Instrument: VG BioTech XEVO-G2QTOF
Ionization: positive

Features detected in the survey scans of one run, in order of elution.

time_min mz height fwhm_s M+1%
4.10 614.140 2.9e2 1 -
4.10 633.118 6.8e2 2 44
4.10 110.018 3.8e2 1 -
4.10 503.021 3.5e2 1 -
4.11 633.133 6.9e2 2 -
4.12 451.107 3.9e2 1 -
4.12 186.956 4.9e2 2 -
4.12 317.059 4.5e2 2 -
4.12 451.114 3.8e2 1 -
4.13 182.984 3.3e2 3 -
4.14 130.967 4.9e2 1 -
4.14 128.950 3.5e2 6 -
4.14 110.020 5.1e2 1 -
4.15 186.959 2.9e2 2 -
4.16 130.965 4.5e2 2 -
4.16 186.954 3.1e2 2 -
4.19 648.086 3.9e2 3 -
4.19 503.032 3.1e2 2 -
4.19 633.112 7.3e2 2 -
4.19 1189.300 3.5e2 1 -
4.19 317.052 3.1e2 2 -
4.19 1189.332 4.0e2 1 34
4.20 614.151 3.1e2 3 93
4.20 309.123 3.0e2 1 -
4.20 598.173 6.6e2 3 -
4.20 434.123 5.1e2 1 -
4.20 337.573 3.5e2 1 -
4.21 451.103 5.9e2 1 -
4.21 289.053 5.2e2 1 -
4.21 649.086 3.5e2 1 -
4.22 317.060 6.1e2 4 -
4.22 289.059 3.8e2 1 -
4.24 186.958 4.1e2 1 -
4.26 128.950 3.7e2 1 -
4.26 450.121 3.5e2 1 -
4.26 405.135 2.9e2 2 -
4.27 197.116 6.4e2 3 -
4.27 355.111 3.2e2 2 -
4.27 450.107 3.6e2 3 -
4.28 197.120 3.7e2 2 -
4.28 169.979 5.2e2 1 -
4.29 371.207 5.4e2 2 31
4.29 128.949 4.6e2 1 -
4.30 236.151 5.8e2 1 -
4.30 255.157 4.9e2 3 -
4.30 595.177 6.5e2 1 -
4.30 141.088 3.8e2 1 -
4.30 141.091 4.2e2 4 -
4.30 112.017 4.1e2 1 -
4.30 449.117 3.5e2 1 -
4.31 130.965 5.3e2 2 -
4.31 171.995 2.8e2 2 -
4.33 595.163 5.7e2 2 -
4.34 236.147 3.2e2 1 -
4.34 169.974 3.1e2 1 -
4.34 186.959 2.9e2 1 23
4.35 409.161 4.2e2 1 -
4.36 169.085 6.5e2 2 -
4.36 449.118 4.8e2 1 -
4.36 137.097 4.2e2 1 -
4.36 405.126 4.6e2 3 -
4.37 141.090 5.3e2 3 -
4.37 128.952 4.8e2 1 -
4.37 288.057 4.8e2 1 -
4.37 371.212 3.3e2 1 -
4.37 192.147 3.8e2 2 -
4.37 469.246 3.1e2 1 -
4.38 371.202 4.6e2 1 -
4.38 585.239 4.1e2 3 -
4.38 288.053 4.7e2 1 -
4.38 595.162 2.9e2 2 -
4.38 169.088 3.5e2 1 -
4.39 130.966 4.9e2 4 -
4.39 288.059 4.0e2 1 -
4.39 169.977 3.8e2 1 -
4.40 186.956 4.1e2 4 -
4.41 169.976 4.0e2 9 -
4.42 435.168 3.1e2 1 -
4.43 128.950 5.4e2 2 -
4.43 435.164 3.4e2 1 -
4.43 251.126 3.1e2 1 -
4.44 186.959 3.0e2 1 -
4.44 169.981 3.9e2 1 -
4.46 130.966 4.9e2 4 -
4.47 110.015 3.1e2 2 -
4.48 251.125 2.9e2 1 -
4.49 169.973 3.9e2 1 -
4.49 128.950 4.2e2 4 -
4.49 141.091 3.2e2 2 -
4.50 137.095 3.0e2 2 -
4.50 409.160 3.2e2 1 -
4.51 594.304 3.4e2 1 40
4.51 739.344 4.0e2 3 -
4.52 182.986 2.9e2 2 -
4.52 577.296 4.2e2 1 -
4.52 194.160 4.7e2 3 -
4.52 374.229 4.4e2 1 -
4.52 251.129 4.5e2 2 -
4.53 119.086 6.2e2 2 -
4.53 233.118 3.8e2 2 -
4.53 186.956 4.2e2 5 -
4.53 551.235 2.9e2 1 -
4.53 411.188 4.7e2 1 -
4.53 128.951 3.9e2 2 -
4.54 212.173 6.7e2 2 -
4.54 109.103 4.2e2 1 -
4.55 405.130 3.8e2 1 -
4.55 411.181 4.5e2 1 -
4.55 624.286 3.2e2 2 -
4.56 112.018 4.4e2 6 -
4.56 576.295 4.1e2 1 -
4.56 592.291 3.1e2 2 -
4.57 169.976 4.5e2 1 -
4.57 549.216 2.9e2 1 32
4.58 159.063 2.8e2 1 -
4.58 128.952 2.9e2 1 -
4.58 171.994 3.7e2 2 -
4.58 128.950 4.0e2 4 -
4.59 186.956 4.1e2 1 -
4.59 191.140 3.4e2 1 -
4.60 592.286 5.8e2 1 -
4.60 159.064 3.2e2 2 -
4.60 182.984 3.0e2 2 -
4.61 591.274 5.7e2 1 -
4.61 610.298 5.1e2 3 17
4.61 422.201 4.9e2 1 30
4.62 591.297 5.6e2 1 -
4.62 422.194 4.1e2 2 -
4.62 186.955 3.3e2 1 -
4.62 236.142 2.9e2 2 -
4.63 130.966 5.0e2 2 -
4.64 112.020 3.1e2 2 -
4.64 110.020 4.8e2 3 -
4.64 423.104 3.1e2 1 -
4.64 169.975 3.9e2 1 -
4.65 591.271 3.0e2 1 -
4.65 119.086 3.3e2 1 -
4.65 186.955 3.0e2 1 -
4.67 175.148 3.1e2 1 -
4.68 186.954 3.0e2 3 -
4.71 169.087 3.0e2 2 -
4.71 407.259 7.1e2 2 -
4.71 533.217 5.0e2 2 -
4.71 551.236 4.7e2 3 -
4.73 533.225 3.5e2 1 -
4.73 186.956 3.4e2 2 -
4.73 112.017 5.4e2 1 -
4.73 128.950 5.0e2 2 -
4.74 457.218 4.2e2 1 -
4.75 130.966 4.3e2 6 -
4.75 439.191 5.0e2 2 -
4.75 133.101 3.3e2 1 -
4.76 112.016 4.0e2 1 -
4.76 495.158 3.6e2 1 -
4.76 182.984 3.1e2 1 -
4.77 169.973 3.1e2 1 -
4.77 608.271 2.9e2 1 -
4.77 209.151 3.4e2 1 -
4.78 608.286 5.4e2 2 37
4.78 471.262 4.3e2 1 -
4.79 439.198 3.0e2 2 -
4.79 151.074 4.4e2 1 -
4.79 169.979 3.9e2 1 -
4.79 170.091 3.0e2 2 -
4.79 453.263 6.1e2 2 39
4.79 489.289 3.2e2 1 -
4.79 123.079 3.0e2 1 -
4.80 569.239 7.1e2 3 34
4.80 141.088 2.8e2 1 -
4.80 151.071 2.9e2 1 -
4.81 187.096 5.0e2 1 -
4.81 624.288 4.3e2 1 56
4.81 438.196 6.8e2 2 -
4.82 606.275 6.6e2 3 43
4.82 125.096 3.9e2 2 -
4.82 624.275 3.1e2 1 -
4.82 569.251 4.1e2 1 47
4.83 197.116 2.8e2 1 -
4.83 592.286 2.8e2 1 -
4.83 112.017 5.0e2 3 -
4.83 245.114 3.1e2 3 -
4.84 191.144 3.7e2 2 -
4.84 186.955 3.3e2 4 -
4.84 207.159 5.8e2 3 -
4.85 169.977 4.0e2 2 -
4.85 592.293 6.8e2 3 -
4.86 457.210 2.9e2 1 -
4.86 441.301 3.0e2 1 -
4.86 125.095 2.8e2 2 -
4.86 191.142 5.6e2 1 -
4.87 461.237 4.0e2 1 -
4.87 207.165 3.4e2 1 -
4.87 504.280 5.7e2 2 -
4.87 213.148 5.3e2 2 -
4.87 169.982 3.2e2 0 -
4.88 119.086 5.8e2 2 -
4.88 498.181 3.9e2 1 -
4.88 423.201 3.6e2 1 -
4.90 128.950 5.2e2 1 -
4.90 505.214 2.8e2 1 -
4.90 810.349 3.0e2 2 44
4.90 130.967 3.7e2 3 -
4.91 484.279 5.7e2 1 -
4.91 608.288 3.1e2 2 46
4.91 505.205 5.4e2 3 -
4.92 423.293 4.0e2 2 -
4.92 186.957 3.0e2 3 -
4.92 130.966 4.5e2 2 -
4.92 191.142 3.1e2 1 -
4.92 484.271 3.9e2 2 -
4.93 327.233 4.0e2 3 -
4.93 423.286 3.7e2 1 -
4.93 345.242 3.2e2 1 -
4.93 157.158 3.1e2 2 -
4.93 441.301 6.1e2 3 -
4.93 169.976 5.6e2 2 -
4.95 169.086 5.0e2 1 -
4.95 130.965 4.6e2 1 -
4.95 378.664 3.1e2 1 -
4.96 169.089 4.9e2 1 -
4.96 576.297 3.1e2 1 -
4.96 792.325 2.8e2 1 -
4.97 211.172 2.9e2 1 -
4.97 127.038 3.4e2 3 -
4.98 378.655 3.4e2 2 45
4.98 535.247 5.7e2 1 -
4.98 625.266 4.4e2 0 -
4.98 792.338 4.7e2 1 -
4.98 626.288 3.1e2 1 -
4.98 423.283 6.8e2 2 -
4.99 423.289 7.2e2 3 -
4.99 625.292 7.0e2 2 -
4.99 606.270 6.3e2 2 -
4.99 345.243 5.5e2 1 -
4.99 825.431 4.2e2 1 -
4.99 187.059 3.9e2 2 -
4.99 309.222 3.3e2 2 -
4.99 365.144 4.7e2 1 -
4.99 553.248 3.9e2 1 -
4.99 327.226 7.4e2 2 -
4.99 205.070 3.3e2 2 -
4.99 424.290 2.8e2 2 -
4.99 459.314 4.9e2 2 -
4.99 551.220 3.8e2 2 -
4.99 536.241 6.4e2 2 -
4.99 405.273 4.4e2 1 -
4.99 625.302 3.2e2 1 -
5.00 112.019 3.1e2 2 -
5.00 438.179 2.8e2 2 -
5.00 754.326 6.7e2 2 -
5.00 130.969 3.4e2 1 -
5.01 345.245 4.5e2 1 -
5.01 441.293 6.2e2 1 -
5.01 553.239 3.7e2 1 -
5.01 442.311 3.0e2 1 -
5.01 128.950 4.1e2 2 -
5.01 535.255 5.0e2 1 -
5.01 186.957 3.2e2 0 -
5.01 811.349 4.8e2 1 -
5.02 606.282 2.8e2 1 -
5.02 130.965 3.9e2 2 -
5.02 567.236 2.9e2 1 -
5.03 754.331 5.0e2 1 -
5.03 839.329 3.5e2 1 -
5.03 535.220 5.4e2 1 -
5.03 441.307 3.8e2 1 -
5.03 171.150 3.4e2 1 -
5.03 811.352 3.1e2 0 -
5.04 535.230 5.6e2 1 -
5.04 608.287 2.8e2 1 -
5.05 608.276 3.4e2 1 -
5.05 169.977 3.4e2 1 -
5.05 441.298 3.2e2 0 -
5.06 794.341 3.1e2 1 -
5.06 551.228 3.0e2 1 -
5.06 110.021 4.1e2 1 -
5.07 794.357 2.9e2 2 -
5.07 551.236 5.3e2 2 -
5.07 739.341 4.1e2 1 -
5.07 534.222 5.0e2 2 -
5.08 533.204 6.7e2 2 -
5.08 739.356 4.5e2 2 -
5.08 169.974 3.3e2 1 -
5.09 186.957 3.1e2 2 -
5.09 128.950 4.5e2 2 -
5.10 130.966 3.5e2 2 -
5.11 567.230 3.0e2 2 -
5.12 130.968 2.9e2 1 -
5.13 254.156 5.4e2 2 -
5.13 237.127 4.1e2 1 -
5.13 110.020 5.4e2 1 -
5.14 186.959 4.0e2 1 -
5.16 169.977 4.6e2 6 -
5.17 169.980 3.1e2 1 -
5.18 590.284 4.2e2 0 -
5.19 572.269 3.1e2 1 -
5.19 365.143 3.6e2 4 -
5.20 572.267 3.3e2 3 -
5.20 535.241 5.5e2 3 -
5.23 469.259 3.1e2 1 -
5.23 123.080 4.9e2 4 -
5.24 170.090 4.5e2 2 -
5.24 265.156 2.8e2 1 -
5.24 277.633 5.1e2 1 -
5.24 608.792 7.4e2 2 25
5.24 302.184 4.0e2 1 -
5.24 125.096 7.4e2 5 -
5.25 611.294 4.9e2 2 -
5.25 186.957 3.5e2 1 -
5.25 592.294 6.3e2 1 -
5.25 128.951 4.1e2 3 -
5.27 797.381 3.5e2 1 -
5.27 170.089 3.3e2 1 -
5.27 777.336 3.7e2 1 -
5.27 186.957 3.5e2 1 -
5.28 361.659 4.0e2 2 -
5.28 388.676 2.9e2 1 -
5.28 125.093 5.2e2 1 -
5.28 371.672 2.8e2 1 -
5.28 777.349 6.2e2 2 -
5.28 169.978 4.3e2 5 -
5.28 380.166 3.4e2 1 -
5.28 379.672 6.4e2 2 -
5.29 797.368 4.8e2 2 -
5.29 295.631 4.1e2 1 20
5.29 416.644 3.0e2 1 -
5.29 371.664 3.8e2 1 -
5.29 415.639 3.5e2 0 -
5.30 169.974 4.1e2 2 -
5.30 777.364 3.6e2 1 -
5.31 591.278 2.8e2 1 -
5.32 128.951 3.3e2 2 -
5.32 590.264 4.6e2 0 -
5.32 422.200 3.9e2 1 -
5.33 169.977 4.2e2 1 -
5.33 112.017 5.6e2 9 -
5.33 371.166 2.8e2 1 -
5.34 283.167 4.8e2 1 -
5.34 283.171 7.3e2 3 -
5.34 796.358 3.7e2 1 -
5.34 549.212 3.1e2 2 -
5.35 123.080 6.7e2 3 -
5.35 110.019 4.8e2 1 -
5.35 794.337 4.5e2 1 -
5.36 552.242 4.3e2 1 -
5.36 533.239 2.9e2 2 -
5.36 125.096 7.3e2 3 14
5.36 342.657 3.5e2 3 -
5.37 342.154 7.2e2 3 -
5.38 471.268 3.3e2 1 -
5.38 170.090 4.4e2 2 -
5.38 128.951 3.8e2 1 -
5.38 552.255 5.1e2 1 -
5.38 740.354 4.9e2 2 -
5.38 584.237 4.2e2 1 -
5.39 719.317 7.3e2 1 -
5.39 112.018 4.9e2 2 -
5.39 186.953 3.5e2 1 -
5.39 423.285 4.2e2 1 -
5.40 130.966 3.5e2 4 -
5.40 576.301 3.9e2 3 -
5.40 471.277 3.5e2 3 -
5.40 155.106 3.0e2 4 -
5.40 785.421 3.1e2 1 -
5.40 559.289 2.9e2 1 -
5.40 739.355 5.3e2 1 -
5.41 805.348 7.0e2 1 -
5.41 405.280 4.3e2 1 -
5.41 709.375 3.0e2 2 -
5.41 559.296 2.8e2 1 -
5.42 558.283 7.1e2 1 -
5.42 424.301 5.2e2 3 -
5.42 255.212 3.9e2 1 -
5.42 551.247 3.1e2 1 -
5.42 443.314 2.9e2 1 -
5.43 184.988 3.6e2 1 -
5.43 405.284 4.0e2 1 -
5.43 186.958 3.8e2 2 -
5.43 610.310 3.4e2 2 -
5.43 784.431 6.8e2 2 -
5.43 155.107 3.4e2 2 -
5.43 768.378 5.2e2 1 -
5.43 128.952 3.1e2 1 -
5.44 805.370 3.4e2 3 -
5.44 806.332 3.3e2 1 45
5.44 501.317 3.4e2 3 -
5.44 153.127 2.8e2 4 -
5.44 738.353 3.3e2 1 -
5.45 784.400 5.1e2 1 -
5.45 130.965 5.1e2 1 -
5.46 805.356 4.5e2 1 -
5.46 796.386 4.0e2 2 -
5.46 737.329 5.6e2 3 -
5.46 767.376 4.6e2 1 -
5.46 805.326 2.9e2 1 -
5.47 169.978 4.3e2 3 -
5.47 737.349 4.2e2 1 -
5.47 406.199 3.5e2 1 -
5.47 593.286 4.4e2 1 -
5.47 574.274 5.1e2 1 -
